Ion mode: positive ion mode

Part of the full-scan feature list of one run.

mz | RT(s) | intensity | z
656.625 | 1009 | 6.2e1 | -
677.688 | 1009 | 4.5e1 | -
694.652 | 1009 | 4.3e1 | -
705.572 | 1009 | 4.1e1 | -
770.826 | 1009 | 3.2e1 | -
492.458 | 1010 | 3.7e1 | -
532.483 | 1011 | 6.3e1 | -
498.498 | 1011 | 5.8e1 | -
567.557 | 1011 | 7.7e1 | -
572.511 | 1012 | 6.7e1 | -
136.031 | 1013 | 1.6e1 | -
468.463 | 1013 | 3.3e1 | -
654.572 | 1014 | 3.6e1 | -
129.992 | 1014 | 3.3e1 | -
103.959 | 1014 | 2.2e1 | -
673.636 | 1014 | 4.8e1 | -
651.642 | 1015 | 6.3e1 | -
519.461 | 1015 | 4.1e1 | -
685.642 | 1015 | 3.8e1 | -
492.444 | 1015 | 3.3e1 | -
652.658 | 1016 | 8.4e1 | -
700.655 | 1016 | 4.3e1 | -
102.088 | 1016 | 2.8e1 | -
583.472 | 1016 | 2.2e1 | -
674.678 | 1016 | 7.8e1 | -
628.580 | 1016 | 5.8e1 | -
498.508 | 1016 | 5.7e1 | -
681.721 | 1016 | 2.6e1 | -
623.606 | 1017 | 7.6e1 | -
684.640 | 1017 | 5.0e1 | -
670.618 | 1018 | 4.9e1 | -
563.592 | 1018 | 2.9e1 | -
688.661 | 1019 | 7.6e1 | 1
569.545 | 1019 | 6.8e1 | -
146.984 | 1019 | 4.4e1 | -
102.083 | 1019 | 3.2e1 | -
477.416 | 1019 | 2.2e1 | -
723.720 | 1019 | 1.8e1 | -
649.641 | 1019 | 7.3e1 | -
600.561 | 1019 | 5.4e1 | -
